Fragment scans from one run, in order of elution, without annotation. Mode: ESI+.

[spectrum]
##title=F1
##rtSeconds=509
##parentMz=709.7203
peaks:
peak 59.0615 12
peak 59.0655 14
peak 59.0730 8
peak 88.1138 100
peak 89.1153 12
peak 264.2644 13
peak 341.2263 19
peak 589.5142 72
peak 604.6107 73
peak 608.3853 13
peak 622.6092 45
peak 664.4607 20
peak 674.6647 7
peak 692.6886 20

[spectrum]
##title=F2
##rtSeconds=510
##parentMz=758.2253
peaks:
peak 147.0657 2
peak 184.0737 2
peak 207.0330 2
peak 221.0833 4
peak 266.9979 1
peak 281.0519 21
peak 295.1023 1
peak 326.9677 2
peak 341.0178 11
peak 355.0696 7
peak 400.9859 1
peak 415.0373 7
peak 429.0891 12
peak 503.1077 16
peak 741.1876 1
peak 758.2216 100

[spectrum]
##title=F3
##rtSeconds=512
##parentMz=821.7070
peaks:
peak 184.0739 1
peak 608.6335 1
peak 614.6222 1
peak 632.6384 1
peak 638.5885 1
peak 638.6443 8
peak 734.5889 1
peak 762.6349 20
peak 763.6008 1
peak 763.6251 1
peak 805.5554 1
peak 819.0634 1
peak 821.7089 100

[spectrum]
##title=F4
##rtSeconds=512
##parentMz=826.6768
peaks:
peak 184.0739 11
peak 250.2516 1
peak 264.2701 2
peak 436.3479 1
peak 628.6462 2
peak 646.6523 4
peak 654.6176 2
peak 664.6490 1
peak 685.6379 1
peak 766.6027 1
peak 767.4969 1
peak 767.5325 1
peak 767.5789 2
peak 778.5823 1
peak 778.6139 3
peak 808.7022 11
peak 815.7006 10
peak 816.6810 1
peak 816.7086 1
peak 824.0455 1
peak 826.6706 100

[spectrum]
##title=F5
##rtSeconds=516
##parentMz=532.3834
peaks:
peak 55.0219 3
peak 115.0254 10
peak 133.0869 6
peak 143.0166 34
peak 161.0257 4
peak 165.0901 6
peak 177.1126 5
peak 233.1855 4
peak 277.2144 6
peak 329.2103 46
peak 347.2246 13
peak 403.2298 17
peak 515.3517 22
peak 515.4106 100
peak 515.4396 17
peak 532.3820 42

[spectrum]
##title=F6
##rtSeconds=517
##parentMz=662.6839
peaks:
peak 88.1132 31
peak 100.1166 1
peak 102.1247 1
peak 262.2602 1
peak 264.2707 7
peak 266.2841 1
peak 278.2833 2
peak 369.3495 2
peak 370.3603 4
peak 371.3636 1
peak 439.3578 1
peak 440.3854 5
peak 445.3810 1
peak 462.3633 1
peak 604.6510 2
peak 644.6407 18
peak 644.6866 3
peak 645.6489 16
peak 662.6749 100

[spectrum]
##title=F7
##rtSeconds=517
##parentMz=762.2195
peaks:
peak 147.0684 2
peak 184.0734 19
peak 185.0815 1
peak 269.0009 1
peak 281.0544 5
peak 282.0498 4
peak 283.0510 9
peak 284.0498 3
peak 285.0468 2
peak 341.0155 3
peak 342.0090 2
peak 343.0135 2
peak 345.0204 2
peak 356.0686 1
peak 357.0710 2
peak 358.0717 1
peak 359.0680 1
peak 416.0374 1
peak 417.0360 3
peak 418.0282 2
peak 431.0934 6
peak 432.0949 1
peak 433.0764 1
peak 433.0927 1
peak 503.1095 1
peak 504.0962 1
peak 505.1023 4
peak 505.1198 1
peak 506.1056 2
peak 507.0976 6
peak 744.7276 1
peak 760.1198 1
peak 760.1829 2
peak 762.2214 100

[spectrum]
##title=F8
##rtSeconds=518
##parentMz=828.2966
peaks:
peak 88.1141 20
peak 184.0741 100
peak 185.0817 10
peak 339.2896 13
peak 489.3645 6
peak 529.3845 22
peak 555.4037 47
peak 577.5121 59
peak 577.5425 24
peak 632.6407 7
peak 645.4842 45
peak 645.5011 20
peak 656.6224 5
peak 687.5911 5
peak 687.6336 11
peak 769.4258 6
peak 769.4740 52
peak 769.5237 6
peak 770.5832 8
peak 778.5986 6
peak 779.6136 17
peak 785.5335 6
peak 811.6487 95
peak 815.6962 12
peak 816.6939 24
peak 816.7163 16
peak 817.6937 13
peak 817.7351 8
peak 818.6637 8
peak 818.7242 8
peak 828.2908 48

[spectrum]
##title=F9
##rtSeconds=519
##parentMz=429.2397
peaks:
peak 85.1042 1
peak 88.1126 9
peak 102.0940 1
peak 102.1296 7
peak 103.1320 3
peak 161.0947 1
peak 163.1119 5
peak 165.0936 11
peak 205.1232 4
peak 233.1513 3
peak 281.0390 3
peak 303.2314 2
peak 309.0558 1
peak 341.0232 2
peak 383.3349 2
peak 429.2392 100

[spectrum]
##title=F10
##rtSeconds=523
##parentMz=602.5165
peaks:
peak 88.0788 4
peak 88.1136 72
peak 441.3820 9
peak 515.3078 3
peak 602.5181 100

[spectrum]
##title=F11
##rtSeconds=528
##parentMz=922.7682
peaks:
peak 467.3741 2
peak 493.3882 2
peak 515.4121 1
peak 577.5218 14
peak 589.4874 3
peak 605.4797 2
peak 615.5000 5
peak 631.4963 2
peak 649.4937 4
peak 654.6129 5
peak 747.6145 2
peak 778.6053 11
peak 835.5986 5
peak 837.6843 44
peak 840.6704 1
peak 862.6707 1
peak 871.7368 3
peak 922.7688 100

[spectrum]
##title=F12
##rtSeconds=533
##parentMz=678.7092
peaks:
peak 59.0603 1
peak 85.1045 1
peak 88.1136 17
peak 100.1117 1
peak 102.1295 15
peak 109.1023 1
peak 123.1175 2
peak 125.1337 1
peak 137.1260 1
peak 151.1494 1
peak 337.2804 1
peak 369.3712 1
peak 408.2440 2
peak 485.3385 1
peak 577.4116 2
peak 580.5424 14
peak 618.5561 1
peak 618.5817 1
peak 625.6294 3
peak 643.6060 4
peak 643.6287 10
peak 643.6681 2
peak 643.6884 1
peak 660.6584 4
peak 660.6809 8
peak 661.4446 7
peak 661.5994 1
peak 661.6313 1
peak 661.6600 15
peak 661.6995 20
peak 663.5358 2
peak 678.7050 100

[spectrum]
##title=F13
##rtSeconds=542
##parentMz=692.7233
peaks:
peak 88.1124 33
peak 102.1231 5
peak 102.1314 17
peak 125.1316 3
peak 165.1589 3
peak 255.1585 10
peak 285.2700 6
peak 632.5601 18
peak 657.5515 9
peak 657.5750 6
peak 657.6594 5
peak 674.6959 28
peak 675.6054 19
peak 675.6624 76
peak 675.7114 79
peak 692.7164 100

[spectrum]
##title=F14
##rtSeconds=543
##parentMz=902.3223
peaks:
peak 59.0650 3
peak 88.1125 41
peak 184.0733 9
peak 551.4821 4
peak 551.5156 3
peak 575.5028 23
peak 576.5230 2
peak 577.5411 3
peak 587.5035 4
peak 589.5051 2
peak 605.4827 14
peak 611.4741 6
peak 629.4702 19
peak 629.4991 3
peak 646.5142 3
peak 771.6365 7
peak 814.6256 15
peak 815.5984 4
peak 815.6376 7
peak 815.6897 9
peak 815.7147 8
peak 815.7657 3
peak 842.5560 6
peak 843.6302 6
peak 844.6746 4
peak 858.6096 4
peak 867.6717 3
peak 867.6919 3
peak 867.7169 24
peak 884.6755 5
peak 885.3826 6
peak 885.7097 12
peak 899.8400 6
peak 902.3177 100

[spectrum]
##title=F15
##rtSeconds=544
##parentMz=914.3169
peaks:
peak 88.1158 5
peak 575.4879 3
peak 577.5098 4
peak 579.5309 4
peak 597.4927 9
peak 599.4974 14
peak 601.5157 9
peak 617.4924 4
peak 829.5376 5
peak 879.7396 100
peak 896.7629 6
peak 914.3221 22

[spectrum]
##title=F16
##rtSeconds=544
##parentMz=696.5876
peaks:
peak 135.1214 4
peak 161.1363 3
peak 243.2096 3
peak 293.2061 5
peak 311.2214 6
peak 369.3522 72
peak 370.3514 8
peak 579.5294 3
peak 579.5629 3
peak 580.5342 7
peak 581.5392 52
peak 661.6082 6
peak 678.6648 5
peak 678.6876 11
peak 679.4341 6
peak 679.7120 3
peak 696.5862 100

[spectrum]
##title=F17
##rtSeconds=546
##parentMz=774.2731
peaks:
peak 73.0444 1
peak 88.1134 3
peak 147.0660 3
peak 184.0757 5
peak 207.0353 4
peak 208.0339 2
peak 209.0307 2
peak 221.0840 15
peak 222.0845 4
peak 223.0829 6
peak 281.0523 5
peak 282.0509 2
peak 283.0457 1
peak 295.1041 9
peak 296.1041 3
peak 297.1012 5
peak 310.3184 2
peak 311.2923 2
peak 356.0751 1
peak 357.0839 1
peak 369.1241 7
peak 369.3549 1
peak 370.1257 4
peak 370.1583 1
peak 371.1211 9
peak 443.1381 2
peak 445.1289 1
peak 657.5793 1
peak 689.2648 1
peak 714.5454 1
peak 756.5640 1
peak 757.2261 2
peak 757.2609 5
peak 771.8294 1
peak 774.2747 100

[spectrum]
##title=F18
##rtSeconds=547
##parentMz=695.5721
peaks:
peak 327.2302 3
peak 369.3515 12
peak 580.5375 100
peak 660.6218 4
peak 695.5734 67

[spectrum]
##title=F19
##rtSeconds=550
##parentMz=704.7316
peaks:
peak 88.1133 12
peak 184.0719 5
peak 247.1323 10
peak 248.1342 5
peak 317.2109 7
peak 318.2145 8
peak 319.2232 4
peak 335.2200 15
peak 336.2255 10
peak 369.3470 5
peak 383.3354 4
peak 564.4449 7
peak 575.4747 3
peak 586.4630 6
peak 600.4439 4
peak 604.4760 7
peak 614.4746 3
peak 615.4716 29
peak 616.4780 100
peak 633.4815 21
peak 686.5563 77
peak 687.5656 24

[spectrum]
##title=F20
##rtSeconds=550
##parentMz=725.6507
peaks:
peak 59.0614 8
peak 88.1137 3
peak 193.1917 1
peak 212.1588 1
peak 321.2406 1
peak 335.1223 15
peak 335.1781 2
peak 335.2142 2
peak 368.3336 2
peak 369.3459 4
peak 370.3529 4
peak 413.2613 6
peak 542.4944 11
peak 648.1314 1
peak 665.4637 3
peak 665.4881 8
peak 665.5348 4
peak 666.4698 3
peak 666.4990 5
peak 666.7304 1
peak 667.4978 2
peak 690.6816 3
peak 708.6883 5
peak 708.7363 1
peak 725.6538 100

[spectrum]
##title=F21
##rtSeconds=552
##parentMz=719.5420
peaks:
peak 59.0703 2
peak 102.1272 8
peak 184.0770 5
peak 604.5272 3
peak 612.2732 3
peak 631.4399 12
peak 719.5374 100

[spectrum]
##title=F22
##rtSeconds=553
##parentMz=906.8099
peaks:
peak 184.0749 4
peak 221.0843 10
peak 239.2354 4
peak 243.2113 5
peak 259.2035 4
peak 261.2206 5
peak 277.2162 10
peak 281.0481 8
peak 293.2120 4
peak 295.1018 4
peak 313.2795 5
peak 341.0187 15
peak 342.0168 7
peak 355.0726 22
peak 356.0789 6
peak 429.0912 34
peak 430.0887 18
peak 541.4633 4
peak 573.4877 16
peak 575.4926 5
peak 577.5193 100
peak 589.4838 44
peak 599.5067 23
peak 605.4742 9
peak 615.4988 77
peak 633.5058 9
peak 647.5074 10
peak 731.6148 5
peak 733.6559 5
peak 837.7473 7
peak 853.7234 26
peak 855.7437 58
peak 871.7390 47
peak 888.7466 15
peak 888.8085 7
peak 890.2367 9

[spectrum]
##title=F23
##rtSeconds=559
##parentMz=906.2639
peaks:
peak 147.0656 1
peak 207.0322 2
peak 221.0845 6
peak 266.9991 2
peak 281.0516 8
peak 295.1031 2
peak 341.0181 10
peak 355.0704 21
peak 369.1218 1
peak 400.9858 1
peak 415.0374 2
peak 429.0890 30
peak 489.0554 1
peak 503.1069 3
peak 577.1274 1
peak 651.1431 1
peak 889.2260 3
peak 903.3679 1
peak 906.2589 100

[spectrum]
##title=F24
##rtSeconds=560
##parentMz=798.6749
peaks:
peak 88.1126 10
peak 149.0237 29
peak 167.0353 6
peak 184.0713 8
peak 261.1469 5
peak 279.1599 10
peak 391.2841 100
peak 408.3121 5
peak 738.5800 4
peak 739.4685 5
peak 765.5027 5

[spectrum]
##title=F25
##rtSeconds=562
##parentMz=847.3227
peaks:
peak 147.0656 13
peak 148.0668 4
peak 184.0728 5
peak 207.0325 31
peak 208.0332 12
peak 221.0854 100
peak 222.0857 38
peak 281.0513 33
peak 282.0507 18
peak 295.1043 72
peak 296.1035 39
peak 355.0737 8
peak 356.0705 4
peak 369.1234 63
peak 370.1246 52
peak 443.1418 10
peak 444.1460 7
peak 518.1575 4
peak 760.5731 5
peak 830.2695 20

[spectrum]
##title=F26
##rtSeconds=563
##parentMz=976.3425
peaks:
peak 88.1129 33
peak 657.4589 3
peak 657.4932 10
peak 657.5193 5
peak 671.4896 4
peak 891.6176 6
peak 894.6714 8
peak 894.7246 10
peak 911.4777 12
peak 911.5399 6
peak 916.5752 6
peak 923.5342 2
peak 944.7644 3
peak 958.7460 3
peak 959.7054 5
peak 976.3432 100

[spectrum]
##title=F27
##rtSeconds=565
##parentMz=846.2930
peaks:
peak 147.0639 2
peak 184.0723 9
peak 207.0325 5
peak 221.0857 20
peak 281.0512 7
peak 295.1010 13
peak 341.0175 1
peak 355.0667 2
peak 369.1204 17
peak 443.1460 3
peak 517.1735 1
peak 552.4993 1
peak 590.4883 3
peak 758.5400 1
peak 758.5670 2
peak 759.5559 2
peak 759.5782 7
peak 785.6309 2
peak 787.4537 2
peak 828.6772 1
peak 828.7708 1
peak 829.2592 5
peak 829.3019 1
peak 829.6826 3
peak 829.7930 1
peak 843.9672 1
peak 846.2922 100

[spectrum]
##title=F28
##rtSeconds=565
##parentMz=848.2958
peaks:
peak 147.0606 2
peak 148.0612 1
peak 184.0746 6
peak 207.0315 5
peak 208.0308 1
peak 221.0851 13
peak 222.0847 2
peak 223.0783 2
peak 223.0943 2
peak 281.0537 6
peak 282.0544 1
peak 283.0547 3
peak 295.1013 6
peak 296.1106 2
peak 297.0934 2
peak 297.1064 3
peak 355.0592 2
peak 369.1258 8
peak 370.1277 2
peak 371.1200 6
peak 445.1454 2
peak 550.5010 2
peak 575.4818 1
peak 575.5036 1
peak 582.4221 1
peak 744.1829 1
peak 760.6058 2
peak 761.5928 10
peak 783.4585 1
peak 788.5195 2
peak 788.5848 1
peak 831.2622 5
peak 831.7213 2
peak 848.2919 100

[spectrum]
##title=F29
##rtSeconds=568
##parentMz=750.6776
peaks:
peak 88.1132 33
peak 493.4229 1
peak 715.5917 2
peak 733.6303 1
peak 733.7497 1
peak 733.7819 2
peak 748.1540 1
peak 748.2486 1
peak 750.6746 100

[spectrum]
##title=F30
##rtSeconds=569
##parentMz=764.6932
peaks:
peak 88.1130 5
peak 102.1290 36
peak 184.0717 11
peak 465.3949 9
peak 467.4134 13
peak 491.4101 8
peak 493.4272 21
peak 507.4382 4
peak 519.4413 9
peak 521.4613 7
peak 533.4522 5
peak 547.4702 6
peak 547.4905 5
peak 575.5081 11
peak 579.5346 100
peak 623.5065 4
peak 747.6470 4
peak 747.7804 5

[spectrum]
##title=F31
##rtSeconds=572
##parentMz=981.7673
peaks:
peak 59.0632 5
peak 221.0830 1
peak 281.0506 2
peak 282.0525 1
peak 283.0503 1
peak 291.2308 1
peak 341.0176 1
peak 355.0675 2
peak 356.0674 1
peak 429.0906 2
peak 430.0880 1
peak 431.0897 1
peak 503.1058 1
peak 504.1040 1
peak 505.1007 1
peak 656.4985 1
peak 964.7314 11
peak 965.2557 1
peak 981.7653 100

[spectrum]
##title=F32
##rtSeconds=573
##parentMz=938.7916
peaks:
peak 309.2226 9
peak 313.2730 4
peak 327.2264 6
peak 339.2850 4
peak 571.4536 6
peak 575.4969 12
peak 576.5040 6
peak 576.5251 5
peak 577.5209 87
peak 593.4669 17
peak 593.5169 4
peak 595.4596 7
peak 603.5337 21
peak 605.5498 23
peak 619.4689 5
peak 621.4889 9
peak 623.5367 4
peak 637.4861 8
peak 639.4807 13
peak 639.5139 12
peak 639.5507 4
peak 647.5516 5
peak 649.5142 10
peak 665.5142 36
peak 665.5400 11
peak 860.5825 6
peak 878.5331 7
peak 878.5743 8
peak 903.7308 17
peak 903.7593 7
peak 921.6680 5
peak 921.7498 100
peak 935.7573 4

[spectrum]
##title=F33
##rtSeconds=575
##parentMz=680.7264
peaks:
peak 189.1674 3
peak 369.3527 33
peak 495.2694 23
peak 551.3325 23
peak 607.3945 33
peak 645.6839 4
peak 663.4571 100
peak 663.5531 3
peak 663.6016 4
peak 663.7013 28
peak 680.7242 11

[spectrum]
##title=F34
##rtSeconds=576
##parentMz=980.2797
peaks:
peak 147.0657 1
peak 207.0322 2
peak 221.0848 6
peak 266.9990 1
peak 281.0516 13
peak 295.1040 2
peak 326.9661 1
peak 341.0182 7
peak 355.0705 14
peak 369.1213 2
peak 400.9860 1
peak 415.0365 4
peak 429.0893 20
peak 503.1083 16
peak 655.4948 1
peak 963.2530 3
peak 963.7288 8
peak 977.1327 1
peak 980.2767 100

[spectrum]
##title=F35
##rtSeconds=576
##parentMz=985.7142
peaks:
peak 281.0518 1
peak 283.0482 1
peak 343.0172 1
peak 355.0662 1
peak 356.0720 1
peak 357.0702 1
peak 431.0819 1
peak 432.0923 1
peak 505.1123 1
peak 506.0978 1
peak 677.4714 3
peak 963.7083 1
peak 985.7104 100

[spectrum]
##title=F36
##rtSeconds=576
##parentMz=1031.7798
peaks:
peak 59.0629 2
peak 684.2888 2
peak 685.5143 1
peak 822.4744 2
peak 834.5103 1
peak 936.5615 13
peak 946.7023 30
peak 954.5731 4
peak 966.5922 3
peak 971.7050 5
peak 973.7177 5
peak 996.6564 5
peak 1014.6655 2
peak 1022.6996 1
peak 1031.7764 100

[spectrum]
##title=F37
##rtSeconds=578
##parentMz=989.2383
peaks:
peak 908.5253 5
peak 921.7190 3
peak 989.2404 100

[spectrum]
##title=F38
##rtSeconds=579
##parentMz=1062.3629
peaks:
peak 88.1137 2
peak 100.1124 7
peak 621.5002 9
peak 647.5057 6
peak 1062.3595 100

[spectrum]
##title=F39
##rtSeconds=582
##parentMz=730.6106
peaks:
peak 147.1160 3
peak 149.1313 3
peak 161.1305 4
peak 184.0763 4
peak 369.3509 100
peak 695.6035 4
peak 713.5975 7
peak 730.6172 54

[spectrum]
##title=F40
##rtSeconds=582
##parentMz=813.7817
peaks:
peak 184.0739 36
peak 185.0778 2
peak 722.6631 2
peak 722.6910 1
peak 740.6841 3
peak 795.7384 1
peak 795.8267 1
peak 813.7792 100

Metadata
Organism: Mus musculus
Enos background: +/+
Genotype: db/m
Material: plasma
Health: control
Project: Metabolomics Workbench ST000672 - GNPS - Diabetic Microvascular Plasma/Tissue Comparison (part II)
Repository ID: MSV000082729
